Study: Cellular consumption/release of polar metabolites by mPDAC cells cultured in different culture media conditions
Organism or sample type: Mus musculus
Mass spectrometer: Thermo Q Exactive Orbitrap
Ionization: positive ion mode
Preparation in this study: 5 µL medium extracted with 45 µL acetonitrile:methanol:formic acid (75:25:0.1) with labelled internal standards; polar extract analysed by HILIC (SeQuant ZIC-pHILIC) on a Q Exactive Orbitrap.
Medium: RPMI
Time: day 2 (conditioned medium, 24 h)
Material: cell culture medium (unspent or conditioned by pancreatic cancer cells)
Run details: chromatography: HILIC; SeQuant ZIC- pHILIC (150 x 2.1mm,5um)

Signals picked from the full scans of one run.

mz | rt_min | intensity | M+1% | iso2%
152.099 | 9.90 | 2.1e6 | 20 | 79
147.086 | 9.90 | 1.8e6 | - | -
147.067 | 9.90 | 1.5e6 | - | -
130.057 | 9.90 | 1.5e6 | - | -
147.099 | 9.90 | 1.3e6 | - | -
315.199 | 9.90 | 1.2e6 | - | -
159.534 | 9.90 | 1.1e6 | - | -
130.038 | 9.90 | 9.4e5 | - | -
147.095 | 9.92 | 2.5e6 | - | -
151.110 | 9.92 | 7.7e5 | - | -
149.084 | 9.92 | 6.9e5 | - | -
147.051 | 9.93 | 8.2e5 | - | -
147.103 | 9.93 | 7.5e5 | - | -
146.053 | 9.95 | 1.4e6 | - | -
170.053 | 9.95 | 1.4e6 | - | -
295.114 | 9.95 | 1.1e6 | - | -
147.057 | 9.95 | 1.1e6 | - | -
257.045 | 9.95 | 6.4e5 | - | -
129.026 | 9.97 | 1.7e7 | 2 | 4
147.065 | 9.97 | 8.7e5 | - | -
159.535 | 9.97 | 7.7e5 | - | -
268.103 | 9.99 | 2.4e6 | - | -
74.097 | 9.99 | 7.9e5 | - | -
133.061 | 10.01 | 4.0e7 | - | -
182.132 | 10.01 | 4.3e6 | - | -
137.075 | 10.01 | 2.6e6 | - | -
151.008 | 10.01 | 9.0e5 | - | -
147.060 | 10.01 | 8.1e5 | - | -
250.093 | 10.05 | 8.5e5 | - | -
197.095 | 10.09 | 5.2e6 | - | -
155.043 | 10.09 | 3.6e6 | - | -
93.065 | 10.11 | 2.2e6 | - | -
104.071 | 10.19 | 1.1e7 | 4 | -
108.084 | 10.19 | 9.1e6 | - | -
162.077 | 10.21 | 1.3e6 | - | -
78.046 | 10.23 | 7.8e6 | - | -
109.060 | 10.25 | 1.4e7 | - | -
203.114 | 10.25 | 9.9e6 | 7 | -
88.076 | 10.25 | 1.4e6 | - | -
105.043 | 10.25 | 6.6e5 | - | -
78.046 | 10.31 | 2.6e7 | - | -
106.050 | 10.31 | 9.7e6 | 2 | 3
119.073 | 10.33 | 1.7e6 | - | -
76.040 | 10.33 | 1.3e6 | - | -
88.058 | 10.35 | 7.6e5 | - | -
212.096 | 10.39 | 4.1e7 | - | -
214.091 | 10.39 | 1.7e6 | 6 | -
194.085 | 10.39 | 1.6e6 | - | -
234.078 | 10.39 | 9.5e5 | 11 | -
184.074 | 10.41 | 1.1e7 | 5 | -
189.091 | 10.41 | 1.4e6 | - | -
154.075 | 10.41 | 8.0e5 | - | -
153.078 | 10.43 | 2.6e8 | 0 | 1
148.061 | 10.43 | 7.8e7 | 6 | 1
88.058 | 10.43 | 1.7e6 | - | -
291.119 | 10.43 | 1.7e6 | 13 | 16
106.069 | 10.43 | 1.0e6 | - | -
364.166 | 10.43 | 8.2e5 | - | -
135.067 | 10.45 | 2.7e7 | - | -
152.074 | 10.45 | 8.2e6 | - | -
134.064 | 10.45 | 9.4e5 | - | -
176.094 | 10.47 | 4.2e6 | - | -
84.045 | 10.47 | 1.0e6 | - | -
197.042 | 10.47 | 8.2e5 | - | -
164.094 | 10.47 | 8.1e5 | - | -
182.124 | 10.49 | 5.8e7 | - | -
165.097 | 10.49 | 1.7e7 | - | -
181.120 | 10.49 | 2.4e6 | - | -
204.106 | 10.49 | 2.0e6 | - | -
176.103 | 10.49 | 1.2e6 | - | -
271.142 | 10.51 | 5.1e6 | - | -
206.124 | 10.51 | 1.1e6 | - | -
319.162 | 10.53 | 7.7e5 | 20 | -
296.157 | 10.53 | 6.3e5 | - | -
238.093 | 10.55 | 9.6e5 | 10 | -
146.082 | 10.57 | 1.6e6 | 7 | -
220.082 | 10.57 | 1.0e6 | - | -
168.097 | 10.59 | 5.4e6 | - | -
150.086 | 10.59 | 8.1e5 | - | -
138.059 | 10.63 | 4.2e7 | - | -
134.045 | 10.63 | 1.2e7 | 4 | -
182.023 | 10.63 | 1.1e6 | - | -
137.055 | 10.65 | 9.2e5 | - | -
281.138 | 10.67 | 1.4e6 | - | -
104.107 | 10.71 | 2.6e7 | - | -
192.033 | 10.75 | 6.8e5 | - | -
310.114 | 10.77 | 5.5e6 | 12 | 2
292.103 | 10.77 | 1.0e6 | 13 | -
300.188 | 10.77 | 6.8e5 | - | -
276.120 | 10.81 | 9.7e5 | 12 | -
255.147 | 10.83 | 8.8e5 | - | -
104.107 | 10.85 | 5.2e7 | 0 | -
113.164 | 10.85 | 4.2e7 | 4 | -
105.111 | 10.85 | 2.6e6 | 2 | -
88.076 | 10.85 | 1.3e6 | - | -
212.106 | 10.85 | 7.0e5 | - | -
100.112 | 10.87 | 6.4e5 | - | -
105.043 | 10.95 | 1.1e6 | 5 | -
241.032 | 11.05 | 1.5e7 | 6 | 8
263.014 | 11.05 | 4.9e6 | 6 | 8
265.113 | 11.07 | 1.2e7 | 12 | 1
249.046 | 11.07 | 1.3e6 | 7 | 10
122.071 | 11.07 | 6.3e5 | 8 | -
337.173 | 11.11 | 1.4e6 | 17 | -
144.048 | 11.11 | 7.8e5 | - | -
296.098 | 11.15 | 1.9e6 | 11 | -
278.088 | 11.15 | 9.2e5 | 9 | -
230.099 | 11.35 | 8.9e5 | - | -
441.146 | 11.67 | 1.1e6 | - | -
319.162 | 11.69 | 1.9e6 | 13 | -
337.173 | 11.71 | 1.1e8 | 13 | 2
233.125 | 11.87 | 9.9e5 | 10 | -
104.071 | 11.99 | 6.7e6 | - | -
203.151 | 11.99 | 1.7e6 | 9 | -
105.043 | 11.99 | 6.5e5 | - | -
104.071 | 12.05 | 7.7e6 | 4 | -
156.077 | 12.05 | 2.8e6 | - | -
162.097 | 12.05 | 9.1e5 | - | -
104.071 | 12.20 | 7.0e6 | - | -
105.043 | 12.34 | 8.9e5 | - | -
130.050 | 12.34 | 6.9e5 | - | -
309.166 | 12.36 | 4.2e6 | 13 | 2
88.076 | 12.36 | 1.3e6 | - | -
633.227 | 12.46 | 7.5e5 | 5 | 13
104.071 | 12.52 | 7.8e6 | - | -
104.071 | 12.64 | 6.9e6 | - | -
130.050 | 12.68 | 6.8e5 | - | -
116.071 | 12.84 | 4.9e6 | - | -
121.088 | 12.86 | 1.3e6 | - | -
70.065 | 12.90 | 7.7e5 | - | -
121.088 | 12.96 | 1.9e6 | - | -
133.098 | 12.98 | 1.1e8 | 0 | -
138.114 | 12.98 | 2.2e7 | - | -
116.071 | 12.98 | 1.2e7 | 5 | -
134.101 | 12.98 | 6.3e6 | 2 | -
115.087 | 12.98 | 5.0e6 | 5 | -
83.061 | 12.98 | 9.3e5 | - | -
137.111 | 12.98 | 6.5e5 | - | -
177.062 | 13.02 | 7.1e5 | - | -
120.104 | 13.02 | 6.5e5 | - | -
265.188 | 13.02 | 6.4e5 | 12 | -
134.095 | 13.04 | 6.9e5 | - | -
104.071 | 13.69 | 6.7e6 | - | -
130.087 | 13.83 | 2.1e6 | - | -
104.071 | 13.85 | 6.8e6 | - | -
88.076 | 13.85 | 1.4e6 | - | -
105.043 | 13.85 | 9.6e5 | 4 | -
129.103 | 14.05 | 8.8e5 | - | -
147.113 | 14.07 | 4.0e7 | 7 | -
130.087 | 14.07 | 1.6e7 | 6 | -
153.133 | 14.07 | 7.5e6 | - | -
136.107 | 14.07 | 1.7e6 | - | -
88.076 | 14.17 | 1.4e6 | - | -
70.065 | 14.51 | 9.2e5 | - | -
181.131 | 14.53 | 1.1e6 | - | -
175.127 | 14.57 | 3.6e6 | - | -
175.109 | 14.57 | 1.5e6 | - | -
70.065 | 14.57 | 1.0e6 | - | -
175.139 | 14.59 | 6.3e5 | - | -
180.136 | 14.61 | 5.3e6 | - | -
175.119 | 14.63 | 5.1e8 | 7 | -
181.139 | 14.63 | 1.4e8 | - | -
182.137 | 14.63 | 1.9e6 | - | -
349.231 | 14.63 | 1.2e6 | 17 | -
386.207 | 14.63 | 9.8e5 | - | -
176.117 | 14.65 | 7.0e6 | 6 | -
158.093 | 14.65 | 2.4e6 | 12 | -
130.098 | 14.65 | 2.1e6 | 7 | -
197.101 | 14.65 | 1.3e6 | - | -
355.251 | 14.65 | 6.7e5 | - | -
175.126 | 14.67 | 3.3e6 | - | -
181.148 | 14.67 | 1.0e6 | - | -
70.065 | 14.67 | 9.6e5 | - | -
175.094 | 14.67 | 7.8e5 | - | -
181.146 | 14.67 | 7.3e5 | - | -
175.106 | 14.67 | 7.3e5 | - | -
175.130 | 14.69 | 1.8e6 | - | -
177.123 | 14.69 | 1.6e6 | - | -
181.132 | 14.69 | 1.1e6 | - | -
135.115 | 14.69 | 7.5e5 | - | -
175.134 | 14.69 | 6.3e5 | - | -
175.111 | 14.71 | 3.9e6 | - | -
175.098 | 14.73 | 9.9e5 | - | -
181.133 | 14.81 | 7.9e5 | - | -
105.043 | 15.65 | 8.2e5 | - | -
104.071 | 15.67 | 5.8e6 | - | -
104.071 | 15.91 | 5.8e6 | - | -
